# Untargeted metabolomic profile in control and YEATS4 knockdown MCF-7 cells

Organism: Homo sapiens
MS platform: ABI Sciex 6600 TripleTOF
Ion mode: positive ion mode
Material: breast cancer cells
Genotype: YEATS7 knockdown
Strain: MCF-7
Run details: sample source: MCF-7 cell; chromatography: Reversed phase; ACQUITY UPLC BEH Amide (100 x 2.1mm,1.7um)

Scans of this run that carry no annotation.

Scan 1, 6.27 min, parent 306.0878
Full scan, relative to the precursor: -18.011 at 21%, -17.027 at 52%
BEGIN PEAKS
[76.0413]=18
[84.0469]=18
[85.0432]=25
[92.0198]=28
[130.0546]=100
[131.0486]=49
[158.0308]=23
[177.0376]=83
[186.0215]=29
[243.0540]=24
END PEAKS

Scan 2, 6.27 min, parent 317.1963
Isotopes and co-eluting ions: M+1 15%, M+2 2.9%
BEGIN PEAKS
[84.0817]=88
[86.0610]=22
[114.0570]=46
[129.1059]=100
[130.0930]=39
[147.1153]=47
[186.1289]=22
[204.1441]=63
[235.0623]=25
[317.2003]=17
END PEAKS

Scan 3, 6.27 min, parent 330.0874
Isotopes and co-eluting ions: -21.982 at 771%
BEGIN PEAKS
[152.0343]=29
[201.0397]=65
[237.0402]=19
[255.0541]=33
[256.0314]=19
[273.0632]=18
[285.0639]=87
[312.0725]=34
[313.0565]=33
[330.0837]=100
END PEAKS

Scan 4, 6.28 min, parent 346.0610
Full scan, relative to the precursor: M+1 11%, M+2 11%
BEGIN PEAKS
[152.0378]=37
[173.0086]=37
[181.0372]=37
[199.9770]=37
[201.0377]=100
[217.0090]=46
[267.0562]=37
[285.0639]=68
[312.0701]=56
[330.0837]=66
END PEAKS

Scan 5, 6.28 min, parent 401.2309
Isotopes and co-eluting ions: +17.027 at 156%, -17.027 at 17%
BEGIN PEAKS
[70.0678]=16
[112.0919]=12
[115.0935]=12
[116.0726]=32
[130.0530]=24
[255.1574]=12
[258.1676]=16
[286.1636]=20
[304.1761]=20
[401.2280]=100
END PEAKS

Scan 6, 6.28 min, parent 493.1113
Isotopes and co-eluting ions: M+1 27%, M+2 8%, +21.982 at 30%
BEGIN PEAKS
[235.1205]=2
[271.0233]=2
[281.0892]=2
[286.1612]=2
[302.0621]=2
[304.1663]=2
[312.0626]=2
[328.0417]=4
[329.0275]=3
[346.0492]=100
END PEAKS

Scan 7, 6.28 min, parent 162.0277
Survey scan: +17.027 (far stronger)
BEGIN PEAKS
[41.0406]=4
[43.0185]=38
[57.0362]=13
[58.0661]=13
[59.0793]=9
[60.0816]=100
[85.0315]=90
[87.0272]=9
[102.0945]=76
[103.0438]=54
END PEAKS

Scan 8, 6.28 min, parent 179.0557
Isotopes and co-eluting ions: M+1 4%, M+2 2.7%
BEGIN PEAKS
[43.0175]=9
[44.9693]=9
[58.9951]=100
[59.9978]=9
[65.9516]=9
[69.0458]=9
[71.0678]=18
[76.0230]=100
[86.9918]=18
[102.0945]=18
END PEAKS

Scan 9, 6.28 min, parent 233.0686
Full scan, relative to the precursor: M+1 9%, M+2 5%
BEGIN PEAKS
[56.0524]=14
[58.9951]=14
[76.0230]=36
[83.0616]=45
[84.0469]=100
[86.0623]=24
[130.0515]=19
[141.0512]=19
[170.0876]=24
[187.0601]=19
END PEAKS

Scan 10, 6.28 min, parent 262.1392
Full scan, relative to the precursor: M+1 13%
BEGIN PEAKS
[46.0683]=2
[57.0309]=2
[60.0827]=13
[85.0303]=100
[86.0988]=4
[101.0252]=3
[103.0410]=5
[144.1053]=4
[184.9708]=4
[262.1391]=3
END PEAKS

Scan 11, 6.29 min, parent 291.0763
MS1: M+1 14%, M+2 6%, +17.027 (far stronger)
BEGIN PEAKS
[58.0661]=98
[59.0696]=30
[86.9931]=30
[116.0211]=100
[130.0563]=40
[142.0343]=50
[144.0125]=30
[162.0273]=40
[188.0436]=30
[245.0697]=30
END PEAKS

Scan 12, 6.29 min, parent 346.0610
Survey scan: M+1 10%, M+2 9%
BEGIN PEAKS
[78.0198]=60
[98.9859]=100
[124.0059]=60
[155.9899]=60
[173.0124]=80
[181.0336]=80
[183.0093]=60
[193.0310]=60
[217.0112]=100
[227.0307]=80
END PEAKS

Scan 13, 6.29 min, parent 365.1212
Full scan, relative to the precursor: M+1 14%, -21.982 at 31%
BEGIN PEAKS
[76.0242]=2
[84.0469]=1
[99.0559]=1
[133.0447]=7
[145.0651]=1
[162.0256]=4
[179.0498]=3
[305.0937]=4
[347.1037]=4
[365.1231]=100
END PEAKS

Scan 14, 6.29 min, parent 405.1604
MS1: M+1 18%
BEGIN PEAKS
[70.0667]=100
[113.0746]=12
[175.1262]=15
[179.0517]=25
[227.1133]=19
[233.0629]=37
[245.1335]=15
[308.1057]=25
[330.1375]=15
[365.1097]=51
END PEAKS

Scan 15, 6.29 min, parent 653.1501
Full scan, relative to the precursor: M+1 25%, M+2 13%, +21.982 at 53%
BEGIN PEAKS
[179.0573]=4
[217.0009]=3
[233.0672]=3
[302.0598]=3
[346.0467]=94
[405.1564]=5
[475.0981]=4
[524.1122]=8
[635.1461]=19
[653.1511]=100
END PEAKS

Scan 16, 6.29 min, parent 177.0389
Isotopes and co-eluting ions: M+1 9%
BEGIN PEAKS
[69.0563]=5
[70.0702]=53
[71.0713]=100
[74.0085]=5
[85.0458]=10
[113.0731]=7
[114.0766]=20
[115.0634]=5
[116.1029]=5
[134.1069]=5
END PEAKS

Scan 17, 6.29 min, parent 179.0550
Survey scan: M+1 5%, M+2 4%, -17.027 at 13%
BEGIN PEAKS
[42.0214]=4
[57.9891]=8
[58.9962]=31
[70.0643]=12
[71.0701]=8
[76.0218]=100
[85.0419]=8
[86.9918]=12
[97.0492]=8
[116.0211]=12
END PEAKS

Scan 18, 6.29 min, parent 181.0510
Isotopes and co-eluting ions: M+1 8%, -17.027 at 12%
BEGIN PEAKS
[43.0249]=1
[45.0344]=1
[54.9864]=11
[56.9641]=1
[71.9508]=5
[76.0254]=4
[96.0728]=3
[96.9993]=3
[98.9776]=100
[116.9874]=3
END PEAKS

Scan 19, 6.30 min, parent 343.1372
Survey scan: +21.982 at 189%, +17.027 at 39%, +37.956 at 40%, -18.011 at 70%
BEGIN PEAKS
[61.0320]=75
[78.0185]=100
[85.0315]=100
[91.0437]=100
[97.0312]=50
[127.0432]=50
[131.0551]=50
[136.0719]=50
[145.0397]=50
[163.0630]=50
END PEAKS

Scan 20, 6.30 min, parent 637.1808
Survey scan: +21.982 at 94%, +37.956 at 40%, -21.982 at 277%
BEGIN PEAKS
[179.0535]=5
[233.0672]=2
[286.1067]=1
[304.1297]=1
[308.1032]=16
[312.0752]=1
[330.0839]=100
[508.1360]=1
[619.1784]=2
[619.3182]=1
END PEAKS

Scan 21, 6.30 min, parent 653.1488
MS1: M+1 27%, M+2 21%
BEGIN PEAKS
[330.0865]=14
[346.0520]=94
[364.0605]=3
[524.1058]=8
[578.0906]=3
[601.1445]=3
[619.1609]=3
[635.1354]=18
[637.1665]=3
[653.1439]=100
END PEAKS

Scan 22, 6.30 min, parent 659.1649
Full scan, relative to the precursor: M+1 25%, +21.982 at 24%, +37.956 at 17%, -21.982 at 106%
BEGIN PEAKS
[223.0189]=3
[301.0616]=1
[330.0941]=9
[334.0483]=1
[335.0508]=1
[346.0493]=8
[352.0647]=100
[524.0897]=1
[635.1531]=2
[653.1547]=5
END PEAKS

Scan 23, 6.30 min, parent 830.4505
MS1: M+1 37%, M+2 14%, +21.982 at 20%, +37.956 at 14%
BEGIN PEAKS
[232.0877]=8
[302.0647]=8
[319.0780]=8
[348.0784]=13
[388.1619]=13
[501.2376]=23
[514.0775]=45
[614.3340]=42
[649.1274]=100
[715.3924]=67
END PEAKS

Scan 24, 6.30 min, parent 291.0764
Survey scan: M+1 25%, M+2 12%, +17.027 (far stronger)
BEGIN PEAKS
[58.0694]=26
[59.0707]=20
[116.0198]=100
[130.0564]=20
[142.0361]=43
[144.0161]=26
[187.0622]=20
[199.0622]=33
[216.0602]=26
[245.0700]=33
END PEAKS

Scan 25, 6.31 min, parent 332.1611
BEGIN PEAKS
[60.0817]=6
[86.0976]=12
[104.1109]=100
[123.0579]=7
[125.0003]=6
[136.0656]=6
[184.0852]=7
[203.0316]=7
[287.0539]=9
[314.0848]=7
END PEAKS

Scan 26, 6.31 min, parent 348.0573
BEGIN PEAKS
[40.9614]=100
[59.9380]=18
[85.1003]=18
[86.0989]=26
[92.0995]=18
[104.1109]=35
[136.0639]=82
[180.9525]=18
[183.1825]=18
[332.0866]=26
END PEAKS

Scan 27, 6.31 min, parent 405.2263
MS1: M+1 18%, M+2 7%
BEGIN PEAKS
[70.0667]=21
[74.0606]=16
[158.0947]=18
[175.1264]=25
[179.0556]=16
[213.0916]=10
[259.1513]=14
[352.1706]=9
[387.2132]=12
[405.2247]=100
END PEAKS

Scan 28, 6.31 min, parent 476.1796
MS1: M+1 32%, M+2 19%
BEGIN PEAKS
[85.0291]=11
[88.0397]=32
[91.0411]=11
[116.0364]=13
[127.0402]=8
[134.0501]=100
[145.0568]=26
[163.0668]=42
[175.1320]=8
[405.2219]=21
END PEAKS

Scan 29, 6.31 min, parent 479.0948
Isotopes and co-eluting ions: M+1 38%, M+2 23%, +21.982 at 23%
BEGIN PEAKS
[88.0410]=3
[134.0501]=5
[163.0632]=3
[217.0032]=4
[235.1166]=4
[302.0553]=5
[312.0532]=4
[328.0372]=5
[329.0153]=4
[346.0524]=100
END PEAKS

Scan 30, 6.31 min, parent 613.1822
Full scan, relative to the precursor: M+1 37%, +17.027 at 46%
BEGIN PEAKS
[118.9935]=11
[177.0472]=11
[231.0529]=30
[292.1240]=17
[346.0524]=53
[355.0856]=100
[409.0956]=23
[484.1349]=58
[538.1530]=23
[595.1818]=17
END PEAKS

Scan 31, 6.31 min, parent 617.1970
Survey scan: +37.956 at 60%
BEGIN PEAKS
[76.0292]=3
[78.0174]=2
[162.0257]=6
[164.0229]=2
[179.0538]=22
[181.0508]=5
[233.0675]=8
[308.1011]=100
[309.1084]=16
[310.1000]=26
END PEAKS

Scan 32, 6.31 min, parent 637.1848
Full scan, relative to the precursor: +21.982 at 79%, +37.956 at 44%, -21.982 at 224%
BEGIN PEAKS
[118.8800]=1
[179.0613]=1
[201.0460]=1
[215.0595]=1
[308.0986]=2
[309.1084]=2
[312.0582]=2
[313.0595]=2
[330.0869]=100
[619.1546]=2
END PEAKS

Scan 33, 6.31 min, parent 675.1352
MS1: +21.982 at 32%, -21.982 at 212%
BEGIN PEAKS
[132.1338]=5
[272.0706]=5
[308.1060]=5
[330.0843]=34
[346.0602]=5
[368.0377]=100
[383.7944]=5
[386.0471]=5
[546.0684]=7
[657.1230]=11
END PEAKS

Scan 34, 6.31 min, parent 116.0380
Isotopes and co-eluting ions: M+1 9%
BEGIN PEAKS
[43.0554]=4
[56.0546]=2
[59.0146]=2
[59.9065]=2
[68.0591]=2
[70.0679]=100
[72.0522]=2
[74.0328]=2
[80.9744]=2
[113.1226]=2
END PEAKS

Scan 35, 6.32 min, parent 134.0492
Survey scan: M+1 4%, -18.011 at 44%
BEGIN PEAKS
[43.0185]=42
[46.0302]=20
[70.0303]=27
[74.0255]=100
[88.0410]=7
END PEAKS

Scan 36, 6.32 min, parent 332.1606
BEGIN PEAKS
[70.0291]=20
[74.0255]=96
[86.0976]=27
[88.0410]=11
[104.1095]=100
[184.0776]=18
[203.0416]=14
[287.0634]=28
[314.0724]=22
[315.0544]=14
END PEAKS

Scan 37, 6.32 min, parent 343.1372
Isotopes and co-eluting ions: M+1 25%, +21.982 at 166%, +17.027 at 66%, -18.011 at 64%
BEGIN PEAKS
[59.9772]=25
[70.0644]=50
[85.0278]=100
[86.0598]=25
[91.0397]=50
[93.0270]=25
[97.0285]=25
[103.0297]=25
[127.0956]=50
[145.0535]=100
END PEAKS

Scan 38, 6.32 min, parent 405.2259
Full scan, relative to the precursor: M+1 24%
BEGIN PEAKS
[70.0667]=20
[74.0630]=18
[158.0982]=17
[175.1227]=27
[179.0556]=8
[213.0916]=7
[259.1513]=23
[352.1706]=7
[387.2132]=12
[405.2247]=100
END PEAKS

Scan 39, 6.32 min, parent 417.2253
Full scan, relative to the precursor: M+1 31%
BEGIN PEAKS
[46.0654]=9
[70.0667]=15
[115.0937]=4
[116.0743]=8
[158.1017]=7
[203.1558]=28
[215.0760]=4
[273.1287]=8
[405.2276]=16
[417.2197]=100
END PEAKS

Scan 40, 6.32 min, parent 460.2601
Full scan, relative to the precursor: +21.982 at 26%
BEGIN PEAKS
[72.0832]=55
[116.0758]=16
[129.1061]=39
[130.0885]=23
[147.1190]=39
[174.9981]=16
[203.1598]=16
[215.0698]=16
[246.1955]=31
[417.2225]=100
END PEAKS

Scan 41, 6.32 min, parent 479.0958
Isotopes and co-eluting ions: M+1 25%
BEGIN PEAKS
[173.0108]=2
[204.9103]=2
[235.1188]=5
[267.0705]=4
[302.0626]=5
[312.0607]=4
[328.0423]=4
[332.0635]=4
[346.0497]=100
[364.0743]=4
END PEAKS

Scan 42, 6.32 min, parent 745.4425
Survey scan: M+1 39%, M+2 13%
BEGIN PEAKS
[226.1678]=1
[244.1688]=4
[346.0471]=2
[361.1974]=1
[389.1848]=2
[456.3533]=1
[474.2872]=1
[502.2676]=1
[743.1501]=1
[745.4353]=100
END PEAKS

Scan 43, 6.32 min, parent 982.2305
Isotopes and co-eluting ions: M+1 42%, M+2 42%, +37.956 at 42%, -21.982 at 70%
BEGIN PEAKS
[255.2925]=2
[265.8821]=2
[267.8197]=2
[272.0706]=2
[289.9135]=2
[330.0945]=4
[474.2689]=4
[675.1353]=39
[745.4391]=100
[973.0569]=4
END PEAKS

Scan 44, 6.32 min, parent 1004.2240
BEGIN PEAKS
[292.3090]=2
[298.3031]=2
[298.8568]=2
[301.2425]=2
[330.0971]=6
[675.1061]=8
[696.6404]=4
[697.1153]=100
[873.1108]=4
[940.1107]=4
END PEAKS

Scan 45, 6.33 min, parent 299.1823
BEGIN PEAKS
[61.0002]=25
[124.0936]=50
[150.1084]=100
[167.1386]=100
[170.1023]=50
[222.8532]=50
[236.2146]=50
[243.7406]=50
[243.9513]=50
[244.1510]=50
END PEAKS

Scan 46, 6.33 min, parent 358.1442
BEGIN PEAKS
[50.0602]=8
[55.0177]=8
[61.0353]=15
[86.1015]=15
[101.0266]=15
[104.1080]=90
[143.0361]=15
[184.0794]=100
[341.0897]=15
[358.1400]=15
END PEAKS

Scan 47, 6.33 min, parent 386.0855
BEGIN PEAKS
[76.0230]=100
[84.0457]=49
[88.0265]=19
[135.0346]=19
[136.0638]=32
[142.0394]=19
[154.0198]=19
[162.0274]=32
[171.0476]=26
[221.9959]=26
END PEAKS

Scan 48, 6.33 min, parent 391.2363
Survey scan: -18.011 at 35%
BEGIN PEAKS
[74.0630]=100
[84.0817]=60
[129.1077]=75
[130.0900]=42
[147.1172]=56
[149.0256]=98
[227.1091]=43
[248.1707]=55
[355.2072]=41
[391.2388]=50
END PEAKS

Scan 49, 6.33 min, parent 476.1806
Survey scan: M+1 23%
BEGIN PEAKS
[70.0326]=2
[74.0231]=13
[85.0316]=7
[88.0436]=24
[91.0397]=11
[116.0348]=22
[127.0401]=3
[134.0484]=100
[145.0533]=18
[163.0631]=33
END PEAKS

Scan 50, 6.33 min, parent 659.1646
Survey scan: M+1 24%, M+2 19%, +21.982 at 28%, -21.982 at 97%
BEGIN PEAKS
[163.0667]=2
[223.0190]=3
[256.1329]=1
[311.1921]=1
[330.0892]=5
[334.0638]=1
[335.0484]=2
[350.9951]=2
[352.0702]=100
[641.1390]=2
END PEAKS

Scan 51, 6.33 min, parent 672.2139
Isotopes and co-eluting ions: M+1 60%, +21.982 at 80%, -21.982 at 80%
BEGIN PEAKS
[201.0419]=5
[243.8547]=5
[308.1009]=5
[330.0841]=100
[352.0622]=30
[365.1126]=14
[368.0401]=5
[406.2096]=5
[469.2716]=5
[672.2203]=9
END PEAKS

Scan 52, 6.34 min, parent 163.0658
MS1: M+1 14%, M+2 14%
BEGIN PEAKS
[43.0176]=50
[55.0563]=50
[60.0773]=50
[61.0869]=100
[76.9054]=50
[77.0435]=50
[80.0538]=50
[86.0350]=50
[93.1246]=50
[103.1024]=50
END PEAKS

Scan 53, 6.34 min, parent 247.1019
BEGIN PEAKS
[70.0667]=7
[73.0313]=10
[84.0444]=100
[100.0388]=16
[101.0238]=21
[118.0555]=7
[129.0677]=7
[130.0547]=35
[136.0671]=47
[138.0612]=44
END PEAKS

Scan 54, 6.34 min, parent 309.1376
BEGIN PEAKS
[76.0242]=100
[77.0250]=22
[84.0470]=38
[85.0497]=19
[116.0212]=20
[130.0531]=14
[131.0567]=13
[143.0394]=11
[162.0274]=23
[163.0308]=21
END PEAKS

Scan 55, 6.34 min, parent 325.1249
BEGIN PEAKS
[76.0242]=100
[77.0250]=24
[84.0470]=61
[116.0197]=37
[130.0547]=24
[131.0551]=33
[144.0176]=31
[162.0256]=37
[163.0308]=59
[179.0348]=24
END PEAKS

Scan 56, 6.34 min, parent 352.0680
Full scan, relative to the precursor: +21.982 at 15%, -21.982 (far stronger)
BEGIN PEAKS
[76.0255]=19
[162.0292]=28
[205.9939]=38
[223.0211]=100
[227.0498]=28
[243.0455]=28
[301.0545]=28
[307.0435]=47
[335.0432]=38
[352.0675]=28
END PEAKS

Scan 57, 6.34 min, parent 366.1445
BEGIN PEAKS
[42.0342]=13
[59.0610]=25
[76.0230]=19
[112.0429]=19
[117.0407]=98
[130.0547]=100
[162.0310]=19
[179.0536]=25
[202.0614]=19
[220.0695]=91
END PEAKS

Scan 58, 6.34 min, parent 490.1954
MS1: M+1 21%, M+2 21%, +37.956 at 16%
BEGIN PEAKS
[52.0321]=2
[84.0470]=13
[102.0548]=8
[130.0563]=21
[147.0865]=6
[148.0630]=100
[357.0079]=4
[375.7805]=4
[391.2444]=4
[490.1895]=4
END PEAKS

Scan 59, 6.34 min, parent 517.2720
BEGIN PEAKS
[70.0667]=10
[148.0699]=14
[155.0873]=10
[171.1211]=14
[179.0555]=10
[199.1116]=36
[213.1346]=14
[296.1731]=10
[314.1842]=100
[517.2786]=24
END PEAKS

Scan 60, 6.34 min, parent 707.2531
BEGIN PEAKS
[131.0970]=2
[138.0976]=2
[158.9651]=2
[165.1153]=2
[170.1225]=2
[312.0356]=5
[314.1768]=7
[365.1153]=100
[400.0414]=5
[517.2755]=5
END PEAKS
